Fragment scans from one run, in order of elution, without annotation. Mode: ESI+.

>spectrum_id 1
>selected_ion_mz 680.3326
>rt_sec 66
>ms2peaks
130.068 ... 7
142.067 ... 5
168.095 ... 4
188.074 ... 5
206.100 ... 4
243.099 ... 4
263.853 ... 4
337.104 ... 74
338.108 ... 19
365.136 ... 100
366.141 ... 30
367.147 ... 7
368.142 ... 4
411.058 ... 4
430.110 ... 5
444.134 ... 4
510.514 ... 4
521.225 ... 4
543.036 ... 4
632.845 ... 5
651.547 ... 4
664.372 ... 4

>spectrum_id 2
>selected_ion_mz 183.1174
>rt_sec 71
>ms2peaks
97.968 ... 70
98.967 ... 21
105.032 ... 23
107.085 ... 24
114.964 ... 23
115.053 ... 21
117.981 ... 23
121.041 ... 26
121.968 ... 25
123.043 ... 39
126.092 ... 46
139.073 ... 21
140.043 ... 21
141.957 ... 100
154.961 ... 24
157.988 ... 22
159.966 ... 33
160.061 ... 29
165.090 ... 28
165.131 ... 21
167.071 ... 28
169.087 ... 23

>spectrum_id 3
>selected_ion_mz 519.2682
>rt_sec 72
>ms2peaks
82.113 ... 8
118.064 ... 12
125.097 ... 6
130.071 ... 6
132.082 ... 8
142.065 ... 13
143.078 ... 6
144.079 ... 14
146.060 ... 48
147.061 ... 7
160.071 ... 6
188.070 ... 86
189.070 ... 13
205.098 ... 100
206.097 ... 34
207.113 ... 16
215.122 ... 7
273.078 ... 6
273.173 ... 7
357.106 ... 7
359.169 ... 7
457.724 ... 7

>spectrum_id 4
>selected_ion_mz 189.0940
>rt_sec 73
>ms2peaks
89.039 ... 4
91.055 ... 12
92.057 ... 4
114.091 ... 4
115.054 ... 40
116.058 ... 5
117.059 ... 31
118.064 ... 30
119.072 ... 4
131.957 ... 4
134.030 ... 4
142.065 ... 27
143.072 ... 25
144.080 ... 23
146.060 ... 100
147.066 ... 16
153.029 ... 4
153.064 ... 4
167.061 ... 4
167.975 ... 4
170.061 ... 12
172.924 ... 4

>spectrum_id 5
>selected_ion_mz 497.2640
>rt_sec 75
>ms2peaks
181.068 ... 5
183.088 ... 5
188.074 ... 6
194.054 ... 7
227.076 ... 5
228.087 ... 5
245.056 ... 5
267.092 ... 5
283.130 ... 6
295.193 ... 5
328.193 ... 6
336.920 ... 5
337.105 ... 100
338.110 ... 34
339.112 ... 6
340.121 ... 6
348.109 ... 6
353.068 ... 6
365.097 ... 4
365.135 ... 15
366.154 ... 3
399.125 ... 5

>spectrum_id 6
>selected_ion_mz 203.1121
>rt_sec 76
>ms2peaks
91.054 ... 6
105.069 ... 5
115.056 ... 15
116.065 ... 5
117.058 ... 8
118.065 ... 19
130.064 ... 10
132.082 ... 7
140.054 ... 4
142.062 ... 6
143.072 ... 9
144.079 ... 6
146.060 ... 32
159.091 ... 5
188.071 ... 100
189.075 ... 14

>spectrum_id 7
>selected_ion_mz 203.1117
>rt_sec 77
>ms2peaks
101.058 ... 4
115.052 ... 14
116.053 ... 6
117.057 ... 11
118.065 ... 14
118.941 ... 4
125.059 ... 4
130.063 ... 5
132.078 ... 8
136.899 ... 4
142.064 ... 4
143.072 ... 17
144.081 ... 6
146.059 ... 35
159.090 ... 12
160.079 ... 4
163.010 ... 4
167.063 ... 6
180.098 ... 4
182.094 ... 4
188.070 ... 100
189.071 ... 4

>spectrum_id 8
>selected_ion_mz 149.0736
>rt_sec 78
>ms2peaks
105.033 ... 100
106.036 ... 23
109.039 ... 22
109.066 ... 19
109.103 ... 18
110.019 ... 27
113.057 ... 20
113.962 ... 19
118.045 ... 46
119.052 ... 24
125.034 ... 19
125.059 ... 18
128.948 ... 20
129.025 ... 21
138.037 ... 19
146.962 ... 23

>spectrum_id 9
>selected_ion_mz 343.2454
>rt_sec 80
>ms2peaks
105.033 ... 59
106.036 ... 19
113.057 ... 5
121.074 ... 4
125.099 ... 5
163.075 ... 100
164.078 ... 22
165.088 ... 4
166.147 ... 4
181.049 ... 4
181.078 ... 4
183.098 ... 96
184.101 ... 9
201.045 ... 4
201.147 ... 6
205.085 ... 5
215.037 ... 4
236.031 ... 5
275.838 ... 4
303.005 ... 4
307.182 ... 4
327.177 ... 4

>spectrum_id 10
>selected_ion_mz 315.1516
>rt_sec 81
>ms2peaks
105.010 ... 4
105.034 ... 35
106.038 ... 4
111.984 ... 3
115.081 ... 4
136.974 ... 4
149.059 ... 100
149.997 ... 3
150.063 ... 14
152.084 ... 4
157.077 ... 4
161.862 ... 5
203.108 ... 4
226.062 ... 4
237.217 ... 4
248.090 ... 4
257.099 ... 5
275.004 ... 4
280.108 ... 4
293.032 ... 4
297.205 ... 4
299.131 ... 4

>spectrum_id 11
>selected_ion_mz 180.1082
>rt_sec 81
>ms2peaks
88.933 ... 30
97.969 ... 100
119.045 ... 31
125.050 ... 27
137.053 ... 36
137.099 ... 27
139.967 ... 34
141.958 ... 59
143.106 ... 77
144.122 ... 29
155.065 ... 30
159.971 ... 27
163.129 ... 39
165.088 ... 34
169.051 ... 33
170.065 ... 41
171.086 ... 71
178.060 ... 46
178.100 ... 33

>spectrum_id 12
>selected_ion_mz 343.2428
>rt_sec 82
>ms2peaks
105.033 ... 40
106.037 ... 7
137.085 ... 4
148.152 ... 4
163.076 ... 100
164.079 ... 11
165.057 ... 4
165.084 ... 5
180.018 ... 3
180.098 ... 4
181.017 ... 3
181.083 ... 5
182.089 ... 4
183.100 ... 73
184.103 ... 9
185.108 ... 4
241.879 ... 3
265.143 ... 3
282.078 ... 4
307.200 ... 3
310.011 ... 5
339.864 ... 5

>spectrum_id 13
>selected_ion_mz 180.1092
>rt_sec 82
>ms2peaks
97.966 ... 31
111.064 ... 33
123.046 ... 36
125.099 ... 69
127.052 ... 34
127.108 ... 45
132.001 ... 36
137.062 ... 50
138.065 ... 34
141.052 ... 45
141.961 ... 38
143.104 ... 93
158.058 ... 45
159.972 ... 79
165.091 ... 81
166.922 ... 40
171.085 ... 100
175.994 ... 38

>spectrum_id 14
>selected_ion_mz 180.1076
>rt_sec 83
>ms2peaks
93.073 ... 56
114.966 ... 32
118.043 ... 39
123.022 ... 34
125.098 ... 41
132.003 ... 39
139.071 ... 46
141.959 ... 98
143.106 ... 100
156.079 ... 32
160.089 ... 47
166.060 ... 53
170.081 ... 44
171.087 ... 100
173.047 ... 39
178.177 ... 34

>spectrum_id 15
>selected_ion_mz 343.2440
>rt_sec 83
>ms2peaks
105.033 ... 52
106.036 ... 7
116.068 ... 4
159.069 ... 4
163.075 ... 100
164.076 ... 13
165.088 ... 4
182.040 ... 4
182.086 ... 4
183.098 ... 96
184.100 ... 11
184.128 ... 5
185.101 ... 7
185.160 ... 5
201.102 ... 4
243.090 ... 4
250.086 ... 5
264.102 ... 4
265.088 ... 6
299.124 ... 4
327.211 ... 4
341.273 ... 5

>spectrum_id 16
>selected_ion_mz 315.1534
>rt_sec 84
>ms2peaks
95.956 ... 4
104.927 ... 4
105.033 ... 33
126.097 ... 4
143.105 ... 4
146.815 ... 4
149.060 ... 100
150.064 ... 11
177.090 ... 4
183.047 ... 4
200.096 ... 6
203.080 ... 4
224.054 ... 4
224.182 ... 4
228.904 ... 4
247.005 ... 4
254.070 ... 4
267.058 ... 4
277.038 ... 4
292.055 ... 4
301.108 ... 4

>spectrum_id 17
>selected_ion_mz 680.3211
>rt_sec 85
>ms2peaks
169.082 ... 4
199.078 ... 4
213.042 ... 7
223.103 ... 5
240.955 ... 4
309.028 ... 4
337.105 ... 48
338.012 ... 4
338.111 ... 16
339.104 ... 6
339.131 ... 4
349.182 ... 4
351.351 ... 5
354.039 ... 4
365.136 ... 100
366.145 ... 14
367.144 ... 7
368.146 ... 4
427.167 ... 4
435.425 ... 4
500.060 ... 4
560.102 ... 4

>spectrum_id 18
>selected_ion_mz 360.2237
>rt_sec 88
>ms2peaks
105.033 ... 44
106.036 ... 10
112.077 ... 5
130.073 ... 5
140.046 ... 7
141.019 ... 5
142.048 ... 5
145.070 ... 6
163.074 ... 100
164.079 ... 24
165.082 ... 8
181.054 ... 10
195.074 ... 5
199.065 ... 7
199.097 ... 6
212.169 ... 6
213.094 ... 5
226.088 ... 5
230.112 ... 9
261.195 ... 7
302.040 ... 6
317.094 ... 5

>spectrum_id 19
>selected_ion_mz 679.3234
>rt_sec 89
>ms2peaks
106.031 ... 4
164.080 ... 5
184.130 ... 4
201.017 ... 4
273.022 ... 5
337.104 ... 62
338.108 ... 11
339.131 ... 7
340.117 ... 4
365.136 ... 100
366.137 ... 26
367.147 ... 10
383.065 ... 6
384.100 ... 5
462.954 ... 6
467.151 ... 5
486.570 ... 4
507.034 ... 5
518.102 ... 4
560.591 ... 4
578.703 ... 6
642.081 ... 4

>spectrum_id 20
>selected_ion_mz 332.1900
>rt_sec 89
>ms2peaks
105.034 ... 19
106.038 ... 4
108.877 ... 4
111.081 ... 4
141.036 ... 4
148.967 ... 4
149.060 ... 100
150.063 ... 13
151.068 ... 4
156.092 ... 4
170.125 ... 4
180.899 ... 4
191.063 ... 4
203.137 ... 4
208.106 ... 4
212.094 ... 6
231.093 ... 4
238.217 ... 4
245.062 ... 4
257.086 ... 5
265.062 ... 4
314.187 ... 4

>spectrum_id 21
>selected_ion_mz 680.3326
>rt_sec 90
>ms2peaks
105.030 ... 5
110.073 ... 6
133.074 ... 5
169.056 ... 5
170.969 ... 5
217.039 ... 6
227.079 ... 5
229.085 ... 5
267.063 ... 5
337.106 ... 72
337.168 ... 5
338.112 ... 22
352.205 ... 5
363.230 ... 5
365.009 ... 5
365.135 ... 100
366.138 ... 13
427.077 ... 5
481.082 ... 6
507.096 ... 5
507.132 ... 5
648.009 ... 5

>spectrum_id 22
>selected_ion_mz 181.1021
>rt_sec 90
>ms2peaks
97.968 ... 100
113.962 ... 23
134.028 ... 19
137.092 ... 20
141.956 ... 23
149.056 ... 26
153.138 ... 23
154.978 ... 20
155.110 ... 23
159.971 ... 23
160.965 ... 20
161.008 ... 19
163.048 ... 25
164.983 ... 23
165.088 ... 34
165.124 ... 21
168.072 ... 34
170.078 ... 24
179.068 ... 32

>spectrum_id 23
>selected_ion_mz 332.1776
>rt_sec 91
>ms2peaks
97.099 ... 6
105.034 ... 38
106.043 ... 5
118.078 ... 5
149.059 ... 100
150.062 ... 11
151.063 ... 6
152.067 ... 7
163.038 ... 6
189.957 ... 6
195.122 ... 6
197.059 ... 6
201.086 ... 5
234.147 ... 6
261.064 ... 6
271.114 ... 6

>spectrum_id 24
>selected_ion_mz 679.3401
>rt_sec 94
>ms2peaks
155.060 ... 4
184.060 ... 3
258.091 ... 3
304.932 ... 3
315.108 ... 4
317.133 ... 4
337.105 ... 51
338.108 ... 8
339.109 ... 5
365.134 ... 100
366.140 ... 15
399.070 ... 3
464.907 ... 3
481.575 ... 3
518.468 ... 4
522.065 ... 5
546.595 ... 4
566.888 ... 4
572.122 ... 3
581.543 ... 4
659.518 ... 4
672.597 ... 4

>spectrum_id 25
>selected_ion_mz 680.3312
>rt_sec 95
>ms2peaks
158.000 ... 6
221.038 ... 7
247.045 ... 6
261.105 ... 6
336.015 ... 5
337.103 ... 66
338.110 ... 12
339.098 ... 6
359.918 ... 6
365.137 ... 100
366.138 ... 32
367.135 ... 7
398.157 ... 5
399.082 ... 5
477.148 ... 6
519.125 ... 6
524.502 ... 6
524.639 ... 5
537.666 ... 5
592.705 ... 6
599.544 ... 6
624.127 ... 6

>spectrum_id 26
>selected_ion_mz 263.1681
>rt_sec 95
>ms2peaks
120.082 ... 6
130.048 ... 6
132.102 ... 7
133.107 ... 6
143.072 ... 7
151.070 ... 6
169.076 ... 8
197.017 ... 6
199.116 ... 6
206.080 ... 6
213.045 ... 6
215.087 ... 6
215.147 ... 4
243.068 ... 6
244.115 ... 7
245.031 ... 6
246.105 ... 7
247.108 ... 7
261.131 ... 100

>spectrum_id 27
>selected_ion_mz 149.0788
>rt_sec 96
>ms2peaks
104.044 ... 20
105.033 ... 100
106.041 ... 19
107.047 ... 15
114.008 ... 16
115.036 ... 18
117.036 ... 18
118.045 ... 40
123.087 ... 20
126.046 ... 37
130.052 ... 16
131.054 ... 17
133.040 ... 19
138.044 ... 19
146.964 ... 20

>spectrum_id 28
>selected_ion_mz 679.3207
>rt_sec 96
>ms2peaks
167.107 ... 4
174.200 ... 4
182.080 ... 4
205.088 ... 4
251.024 ... 4
267.047 ... 4
268.051 ... 4
306.962 ... 4
337.105 ... 66
338.109 ... 10
339.106 ... 4
344.169 ... 5
364.732 ... 4
365.134 ... 100
366.138 ... 18
367.140 ... 7
375.125 ... 4
378.108 ... 5
379.013 ... 4
431.063 ... 4
469.018 ... 5
632.544 ... 4

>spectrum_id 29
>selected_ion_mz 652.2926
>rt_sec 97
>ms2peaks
337.104 ... 100
338.105 ... 25
339.112 ... 12
340.117 ... 3

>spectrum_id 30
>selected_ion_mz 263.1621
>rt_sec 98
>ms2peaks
121.067 ... 4
123.083 ... 4
132.104 ... 6
133.099 ... 4
147.077 ... 4
152.992 ... 4
169.022 ... 4
171.031 ... 4
176.966 ... 4
179.093 ... 4
189.051 ... 4
205.202 ... 4
208.111 ... 4
211.105 ... 4
217.081 ... 5
227.129 ... 4
233.973 ... 5
243.089 ... 4
244.023 ... 4
245.116 ... 4
247.242 ... 5
261.129 ... 100

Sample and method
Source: Homo sapiens
Acquired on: maXis
Preparation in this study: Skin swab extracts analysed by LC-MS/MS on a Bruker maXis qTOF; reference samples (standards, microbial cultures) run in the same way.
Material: skin swab
Data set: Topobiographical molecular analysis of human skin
